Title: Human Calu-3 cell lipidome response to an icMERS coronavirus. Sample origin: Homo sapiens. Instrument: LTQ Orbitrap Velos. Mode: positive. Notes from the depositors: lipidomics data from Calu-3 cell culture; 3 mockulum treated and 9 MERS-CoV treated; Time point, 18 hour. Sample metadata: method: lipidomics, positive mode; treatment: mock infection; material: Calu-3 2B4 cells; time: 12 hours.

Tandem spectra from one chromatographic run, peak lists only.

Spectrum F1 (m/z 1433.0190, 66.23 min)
691.8973[17], 822.5863[20], 828.7278[17], 847.7506[17], 849.4806[61], 850.7522[33], 856.6376[20], 857.5441[21], 858.5240[25], 859.5555[20], 1373.2544[45], 1389.2197[23], 1415.1628[100], 1416.0435[24]

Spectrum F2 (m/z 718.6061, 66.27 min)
184.0734[100]

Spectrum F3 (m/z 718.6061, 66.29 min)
184.0170[8], 524.6840[100], 577.6242[5]

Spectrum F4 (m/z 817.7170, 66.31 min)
184.0015[100], 184.9893[5], 676.7980[4], 693.7302[5], 799.8234[11]

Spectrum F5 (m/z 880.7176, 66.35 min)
184.0074[78], 697.8411[4], 739.7592[100], 820.7416[7], 821.7529[24], 862.9138[7]

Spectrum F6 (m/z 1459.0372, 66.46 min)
575.6429[28], 850.6959[24], 853.5952[75], 857.7452[38], 858.6268[46], 859.6420[21], 867.5966[62], 871.6035[96], 875.7230[31], 876.6591[26], 879.5240[24], 885.6025[100], 1440.5026[22], 1441.3359[50]

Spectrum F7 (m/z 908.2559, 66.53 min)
149.0452[6], 184.0735[100], 185.0772[12], 221.0847[10], 225.0431[4], 281.0519[6], 341.0179[7], 343.0160[4], 355.0703[9], 356.0710[4], 357.0681[5], 359.0292[5]

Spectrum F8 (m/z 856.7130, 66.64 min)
184.0097[100], 715.7512[21], 838.9136[5]

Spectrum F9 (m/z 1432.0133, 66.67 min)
576.6470[27], 604.6721[24], 605.7058[36], 818.9669[28], 851.7225[25], 873.5731[17], 897.6001[31], 907.8855[19], 1259.3477[17], 1329.1692[23], 1372.5415[18], 1413.3152[45], 1414.3108[100], 1415.9321[20]

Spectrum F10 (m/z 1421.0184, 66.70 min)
837.7175[17], 845.3331[41], 846.5675[20], 847.5302[31], 848.5342[25], 849.6210[25], 855.6438[25], 872.5591[18], 873.7972[17], 874.5249[17], 875.6292[18], 1361.1329[26], 1403.2031[100], 1404.1691[27]

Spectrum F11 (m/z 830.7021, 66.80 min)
184.0018[92], 689.7404[100]

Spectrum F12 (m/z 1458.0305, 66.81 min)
601.7113[75], 602.7334[44], 603.7192[49], 604.6362[70], 605.7207[44], 853.7521[41], 854.6633[41], 857.6296[79], 865.6061[52], 875.4692[100], 883.5970[47], 1396.4722[40], 1398.3273[53], 1440.4423[77]

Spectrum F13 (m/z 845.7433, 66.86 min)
184.0191[100], 184.9974[5], 660.7435[4], 704.8008[42], 827.8863[17]

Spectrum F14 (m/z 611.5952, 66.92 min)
95.0855[6], 123.1181[5], 221.0834[11], 222.0849[7], 281.0524[9], 285.0061[6], 355.0704[26], 356.0712[33], 357.0686[6], 401.9877[6], 416.0392[7], 499.2324[6], 562.6307[5], 611.5869[100]

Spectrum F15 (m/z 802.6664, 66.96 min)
184.0253[100], 661.7443[21], 783.8630[7], 784.8625[10]

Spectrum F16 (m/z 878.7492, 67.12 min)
97.1011[5], 146.9820[27], 184.0734[100], 603.5352[9], 673.6492[20], 695.6311[15], 819.6246[40], 820.6277[8]

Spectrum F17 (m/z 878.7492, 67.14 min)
579.5093[70], 603.5908[100], 819.6708[74], 861.7469[9]

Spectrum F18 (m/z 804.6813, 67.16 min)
183.9704[100], 184.9278[5], 605.6042[30], 663.6234[4], 786.7830[6]

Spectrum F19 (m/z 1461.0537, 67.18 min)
851.6102[33], 858.5237[48], 860.6298[27], 867.5808[29], 868.6692[79], 871.7285[34], 872.5868[61], 877.8485[44], 884.8929[38], 885.7144[59], 886.7148[100], 1144.7721[32], 1443.4329[99], 1444.6038[36]

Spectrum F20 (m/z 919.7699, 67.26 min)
146.9817[11], 184.0733[100], 185.0772[8], 550.5905[9], 639.1392[14], 736.6508[6], 832.5917[19], 859.8190[4]

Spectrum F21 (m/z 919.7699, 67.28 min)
550.6941[40], 637.5301[23], 639.2755[52], 736.7581[21], 737.8000[30], 832.7560[26], 837.7231[30], 859.8077[49], 860.8347[98], 861.8313[100], 883.9639[28], 901.3546[35], 902.0968[94], 903.0233[23]

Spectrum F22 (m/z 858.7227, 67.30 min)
125.0000[7], 184.0736[100], 185.0772[19], 186.0780[7]

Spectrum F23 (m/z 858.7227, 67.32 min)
183.9673[100], 184.9540[23], 185.9794[7], 717.7311[87], 840.8898[11]

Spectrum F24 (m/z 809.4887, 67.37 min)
340.0121[17], 417.4718[52], 435.4616[100], 791.7762[4], 792.5167[11]

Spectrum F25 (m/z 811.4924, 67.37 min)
146.9819[58], 164.0083[18], 184.0734[100], 207.9987[10], 264.2652[7], 341.0114[6], 605.5489[18], 606.5556[7], 627.5312[45], 628.5345[31], 751.5206[29], 752.5143[16], 767.5917[20], 768.5952[10]

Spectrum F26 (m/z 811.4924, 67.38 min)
183.9719[12], 339.9817[17], 417.4404[35], 418.4485[34], 435.4919[83], 436.5007[71], 437.4703[69], 627.6057[19], 751.6061[100], 752.6279[65], 767.6315[23], 792.7850[18], 793.6780[35], 794.4749[29]

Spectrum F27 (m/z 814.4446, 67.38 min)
184.0735[100], 339.2898[37], 395.3524[6], 423.3838[19], 451.4152[5], 476.3867[6], 814.4465[20]

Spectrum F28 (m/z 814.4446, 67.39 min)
183.9849[6], 339.2712[5], 364.2691[3], 392.3286[13], 420.3653[5], 423.4203[5], 448.4083[3], 474.4033[2], 476.4550[31], 629.6304[3], 673.7130[3], 795.7925[2], 796.7682[10], 814.4479[100]

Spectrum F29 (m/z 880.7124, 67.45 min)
183.9971[64], 697.8740[4], 739.8846[7], 819.7490[7], 820.7581[100], 821.7152[77], 837.7382[11]

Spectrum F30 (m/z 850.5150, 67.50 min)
146.9820[25], 184.0734[100], 274.9701[5], 400.9973[5], 645.6193[11], 667.6035[10], 791.5928[31]

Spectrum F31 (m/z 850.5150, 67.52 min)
184.0025[5], 576.6573[7], 651.6641[4], 791.6978[100], 807.7828[5], 832.9076[6], 833.8211[4]

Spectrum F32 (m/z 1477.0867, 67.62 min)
601.6190[36], 602.6143[32], 603.6600[6], 856.5852[6], 873.5725[17], 874.6525[23], 875.6011[99], 876.5809[100], 877.5840[10], 878.6329[7], 899.5406[9], 900.5880[11], 901.6821[7], 902.5942[6]

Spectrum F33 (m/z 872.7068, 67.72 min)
184.0142[100], 608.5475[4], 687.8124[17], 812.9019[7], 813.8138[8], 854.0253[8], 854.9729[16], 855.7744[5]

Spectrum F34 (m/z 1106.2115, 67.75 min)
296.3318[5], 552.6095[54], 553.6122[100], 554.6151[53], 555.6169[6]

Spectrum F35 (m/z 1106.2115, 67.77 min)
552.9725[90], 553.6583[100], 554.3958[33]

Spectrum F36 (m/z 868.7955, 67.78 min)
146.9819[18], 184.0733[100], 207.9982[11], 685.6723[17], 809.6643[9], 810.5469[7]

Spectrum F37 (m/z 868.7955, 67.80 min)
184.0585[11], 427.4716[6], 479.5575[9], 683.7313[7], 685.8404[9], 744.7741[5], 745.8778[11], 783.6809[21], 808.7208[12], 809.7438[100], 810.7128[41], 833.9418[5], 850.8246[19], 851.8948[11]

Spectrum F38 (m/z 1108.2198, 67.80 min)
297.3346[5], 552.6088[16], 553.6119[67], 554.6146[100], 555.6169[68], 556.6205[18]

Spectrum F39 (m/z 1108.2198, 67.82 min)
552.7032[19], 553.7102[72], 554.6699[100], 555.6427[61], 556.6151[14]

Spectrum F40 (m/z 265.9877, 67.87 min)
123.0161[13], 135.1355[7], 137.0292[6], 169.0570[27], 179.1888[9], 207.1752[11], 209.1757[14], 221.2738[6], 225.2019[6], 231.2374[18], 239.2070[6], 248.2388[26], 249.2046[100], 250.2823[8]

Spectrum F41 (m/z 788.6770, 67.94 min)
183.9886[12], 552.7000[100]

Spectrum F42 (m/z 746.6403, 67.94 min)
184.0735[100]

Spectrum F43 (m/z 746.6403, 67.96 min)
183.9950[45], 552.7027[100], 605.6094[26], 703.5683[8], 728.7988[8]

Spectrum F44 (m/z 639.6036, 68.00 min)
145.0470[8], 158.0962[4], 173.0865[28], 201.0929[100], 219.1282[8], 579.6002[4], 583.5573[8], 604.8369[6], 621.7186[32], 622.7263[14]

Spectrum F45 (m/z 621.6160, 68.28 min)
155.1392[30], 183.2267[32], 239.1758[45], 297.2930[41], 309.3194[50], 347.3789[64], 351.3611[55], 365.4041[79], 379.4369[84], 407.4700[96], 435.5110[86], 453.5171[32], 463.5086[53], 603.6808[100]

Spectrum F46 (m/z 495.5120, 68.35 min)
215.2224[5], 229.2080[6], 257.2784[8], 299.3618[8], 355.4278[10], 369.4451[10], 383.4258[18], 397.4678[10], 411.4483[8], 425.4952[5], 435.2772[8], 439.2925[100], 440.2738[22], 477.4587[32]

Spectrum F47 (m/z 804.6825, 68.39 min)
183.9657[100], 505.4983[5], 522.5640[21], 533.4628[13], 540.6348[4], 547.4974[8], 549.6212[19], 559.5294[4], 561.5341[5], 605.6035[28], 663.7288[4], 745.7021[8], 786.8481[21], 787.7443[7]

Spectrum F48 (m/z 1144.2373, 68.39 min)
101.0259[28], 176.0877[26], 185.1360[29], 225.2861[25], 482.0865[29], 483.2919[25], 552.6112[50], 592.6426[100], 623.5392[28], 676.6367[28], 677.9194[30], 703.0937[28], 808.1860[24], 1019.7042[28]

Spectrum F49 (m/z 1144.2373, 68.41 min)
518.4827[16], 540.4639[23], 552.7505[30], 557.4988[17], 566.6581[42], 578.7197[23], 583.5980[31], 592.8110[100], 891.5636[16], 1056.1373[17], 1084.0880[74], 1086.0514[23], 1126.1230[65], 1127.0890[41]

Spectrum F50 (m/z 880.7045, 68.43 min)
183.9776[57], 283.2128[5], 579.4969[25], 581.5330[9], 605.5747[54], 607.6598[5], 739.8090[7], 819.7929[6], 820.7205[61], 821.6934[100], 837.6764[10], 862.1371[6], 862.9641[10], 863.8417[12]

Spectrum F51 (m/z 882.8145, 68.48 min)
184.0114[100], 441.4083[17], 479.5588[25], 504.4586[14], 507.6709[12], 606.7432[12], 721.6856[12], 797.6724[17], 822.6764[26], 823.6994[46], 824.8166[16], 839.8276[14], 864.9318[45], 865.8488[38]

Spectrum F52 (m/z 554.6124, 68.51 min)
296.5158[27], 297.4932[32], 535.8300[100]

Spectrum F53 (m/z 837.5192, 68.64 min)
340.0306[15], 445.5120[60], 463.5182[100], 778.7667[4], 820.4690[12]

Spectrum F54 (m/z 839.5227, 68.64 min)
340.0128[19], 342.0865[15], 445.4926[51], 446.5455[38], 447.5157[61], 463.5594[87], 464.5688[59], 465.5204[100], 564.6970[15], 779.7214[44], 780.6844[49], 792.6296[16], 821.9308[24], 822.5792[32]

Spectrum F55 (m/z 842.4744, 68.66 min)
184.0022[10], 313.2488[11], 392.3110[16], 420.3608[7], 495.5181[60], 521.5272[44], 569.5332[28], 571.5391[6], 597.5818[41], 625.7040[29], 782.7301[6], 824.0367[10], 825.0977[20], 825.8147[100]

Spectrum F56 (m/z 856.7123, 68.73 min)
183.9989[100], 771.8182[6], 839.0457[5]

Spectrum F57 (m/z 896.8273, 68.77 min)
146.9819[17], 184.0735[100], 207.9982[20], 479.4815[4], 689.6386[6], 691.6528[6], 711.6257[4], 713.6319[11], 837.6245[4]

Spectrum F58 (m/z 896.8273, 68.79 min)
441.3932[15], 455.3630[18], 599.6374[15], 625.6440[16], 641.5695[18], 735.7597[20], 749.8087[15], 811.7182[24], 836.7969[26], 837.7447[95], 838.8964[30], 861.8605[15], 878.8860[78], 879.9370[100]

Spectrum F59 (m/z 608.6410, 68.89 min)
284.3469[62], 285.2997[63], 286.3197[13], 300.3331[43], 328.3611[10], 340.3918[52], 341.3698[62], 342.3885[16], 356.3957[35], 551.7681[13], 552.4291[52], 589.9478[14], 590.8531[96], 591.6550[100]

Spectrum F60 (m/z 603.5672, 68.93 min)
95.0854[100], 97.1011[58], 107.0854[24], 109.1011[79], 111.1168[29], 121.1013[56], 123.1169[46], 135.1170[61], 137.1326[26], 149.1326[31], 151.1484[22], 165.1640[18], 247.2426[27], 265.2531[73]

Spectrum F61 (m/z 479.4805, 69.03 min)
111.0442[4], 387.4118[5], 405.4331[16], 407.4311[7], 419.3906[5], 421.3445[5], 425.4876[100], 426.4834[9], 461.4314[21], 462.3778[8]

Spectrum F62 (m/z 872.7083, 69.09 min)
183.9823[100], 571.6104[11], 591.4814[8], 608.6287[6], 617.4349[14], 619.5897[9], 645.6433[8], 687.7837[13], 787.8801[6], 812.8150[6], 813.8070[10], 853.9171[11], 854.9673[28], 855.8044[16]

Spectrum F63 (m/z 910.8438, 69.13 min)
124.9995[5], 146.9824[6], 184.0734[100], 185.0771[16], 186.0789[5], 283.0177[12], 451.4485[5], 479.4828[8], 504.3483[5], 793.6075[16], 850.8746[14], 892.9113[6]

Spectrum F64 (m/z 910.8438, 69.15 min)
451.5440[29], 469.4509[39], 479.5395[67], 507.5980[30], 581.5713[27], 634.7332[56], 635.7673[90], 763.8885[25], 825.7537[35], 850.8723[32], 852.8762[94], 892.4278[29], 893.1641[69], 893.8745[100]

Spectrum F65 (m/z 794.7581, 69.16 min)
95.0855[5], 97.1012[5], 109.1013[4], 146.9820[16], 184.0735[100], 521.4543[7], 522.4599[6], 523.4673[9], 549.4865[7], 735.5316[10]

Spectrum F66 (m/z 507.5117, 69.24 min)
223.1561[5], 237.1790[6], 251.2584[5], 271.2072[5], 285.2284[6], 417.4749[5], 433.4689[23], 445.5119[5], 447.3361[7], 449.8965[39], 453.5100[100], 454.5081[5], 489.4421[38], 490.4549[14]

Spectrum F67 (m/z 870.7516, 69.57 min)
95.0857[5], 184.0735[100], 185.0775[5], 281.1729[15], 523.4769[5], 597.4885[5]

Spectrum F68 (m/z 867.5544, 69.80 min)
340.0436[6], 342.0886[7], 473.6855[39], 493.6044[78], 611.6689[6], 639.6754[5], 782.6827[77], 806.9185[9], 807.7669[100], 808.7778[95], 809.8684[16], 849.0508[19], 849.9589[47], 850.7296[19]

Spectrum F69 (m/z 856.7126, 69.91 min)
183.9672[100], 573.5189[9], 574.5437[9], 601.5591[7], 602.5364[8], 797.6705[4], 837.8898[7], 838.8124[13]

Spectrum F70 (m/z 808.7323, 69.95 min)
367.4251[5], 395.4810[5], 495.5404[8], 509.6125[100], 521.6008[23], 523.6238[33], 535.6133[98], 537.6276[75], 549.6230[87], 551.6113[6], 563.6173[97], 577.6172[46], 591.6567[9], 791.7521[25]

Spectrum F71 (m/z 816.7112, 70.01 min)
184.0735[100], 185.0773[4], 816.7087[43]

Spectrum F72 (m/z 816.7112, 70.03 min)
184.0278[7], 580.7536[100], 798.8383[7]

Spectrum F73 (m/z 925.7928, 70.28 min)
575.6290[8], 576.5898[11], 577.6301[19], 578.6466[70], 579.6194[94], 580.5961[51], 624.5931[8], 625.6218[21], 626.6025[25], 651.6475[13], 652.6353[11], 654.6147[8], 907.8945[21], 908.8528[100]

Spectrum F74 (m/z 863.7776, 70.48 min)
95.0855[56], 120.9891[32], 141.9911[34], 225.1680[37], 239.0164[34], 284.8752[33], 313.2499[100], 375.8304[35], 402.0996[37], 448.1890[39], 533.4736[46], 595.1224[35], 720.5032[43], 791.6664[42]

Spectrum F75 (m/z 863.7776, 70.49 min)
313.2861[33], 533.5623[53], 551.5518[98], 564.5262[26], 569.6825[32], 577.6029[28], 589.6801[34], 590.6688[49], 591.6143[29], 607.6136[27], 807.8160[47], 845.1279[35], 845.9096[100], 846.8009[91]

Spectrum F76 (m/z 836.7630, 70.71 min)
535.6146[4], 537.5519[100], 549.5545[43], 551.5524[4], 563.5626[84], 565.5436[22], 577.5784[66], 591.5647[30], 819.7502[14]

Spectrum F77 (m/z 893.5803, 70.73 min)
339.9232[11], 501.5413[78], 519.5441[100], 636.6264[4], 637.5464[9], 833.8384[12], 834.7205[9], 835.6836[7], 874.8818[8], 875.8864[16], 876.5945[7]

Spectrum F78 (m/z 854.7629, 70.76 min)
184.0733[100], 185.0770[12], 401.0008[14], 550.4930[19], 551.4989[27], 572.4711[14], 573.4794[16], 575.4972[17], 576.5078[22], 577.5116[38], 579.5253[15], 598.4878[32], 599.4947[32], 601.5063[11]

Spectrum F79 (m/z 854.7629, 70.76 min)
509.5699[68], 510.5653[86], 571.5664[15], 572.5812[27], 573.5773[23], 574.5768[13], 597.5554[35], 598.5756[100], 599.5657[42], 600.6555[24], 601.6400[14], 610.6749[19], 837.8633[21], 838.8482[60]

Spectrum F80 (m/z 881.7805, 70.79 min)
535.5504[22], 536.5841[38], 597.5729[45], 598.5718[100], 599.5423[73], 600.5796[66], 601.5520[33], 623.5759[28], 624.5889[94], 625.5677[68], 626.5628[33], 627.5973[17], 822.7180[31], 864.8051[25]

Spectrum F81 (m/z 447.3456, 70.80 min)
85.0290[27], 99.0376[21], 141.0249[85], 148.9246[7], 289.0600[100], 307.1526[39], 429.3443[5]

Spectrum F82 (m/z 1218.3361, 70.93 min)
608.6727[45], 609.6752[100], 610.6782[63], 611.6819[11]

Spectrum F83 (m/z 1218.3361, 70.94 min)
609.1172[100], 609.7751[95], 610.4312[61]

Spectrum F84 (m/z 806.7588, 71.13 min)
184.0734[100], 185.0774[13], 186.0786[4], 217.1226[6], 267.2685[24], 268.2715[11], 535.4711[5]

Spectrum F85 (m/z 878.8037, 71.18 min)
577.6033[7], 578.3079[45], 579.3533[100], 604.0284[43], 604.7455[50], 605.4366[33], 606.3782[7], 860.9694[8], 861.8633[6]

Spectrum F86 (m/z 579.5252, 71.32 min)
135.0397[14], 137.0498[10], 239.2388[53], 240.2188[40], 247.2315[21], 248.2136[20], 265.2477[100], 266.2266[96], 267.2148[15], 313.2821[16], 314.3004[18], 321.2796[15], 322.3000[19], 504.5327[20]

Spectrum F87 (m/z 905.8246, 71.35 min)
603.6826[13], 604.6380[57], 605.6115[100], 606.6044[76], 887.9648[5], 888.8741[30]

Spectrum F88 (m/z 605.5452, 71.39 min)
135.0264[12], 149.0951[9], 247.2355[24], 248.2279[19], 265.2733[100], 266.2402[78], 267.2378[17], 321.3274[18], 322.3075[20], 339.3364[15], 340.3133[18], 341.3380[7], 530.5988[22], 531.5834[7]

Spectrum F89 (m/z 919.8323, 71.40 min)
577.6309[35], 590.6950[15], 603.6543[15], 636.6771[10], 637.6121[10], 649.6800[9], 663.6260[10], 807.7734[9], 859.7408[22], 861.1923[9], 863.7734[100], 900.9860[10], 901.9075[31], 902.9151[13]

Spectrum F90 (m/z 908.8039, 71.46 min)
311.3137[4], 563.6603[100], 609.6714[12], 625.6614[20], 626.6421[8], 649.7475[4], 651.6600[21], 891.8765[39]

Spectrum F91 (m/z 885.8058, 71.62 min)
537.6470[28], 538.6251[42], 579.6412[7], 601.6434[20], 603.6307[8], 611.6954[10], 612.6495[23], 626.6567[8], 628.6490[6], 629.6640[13], 867.3099[4], 868.1153[27], 868.9133[100]
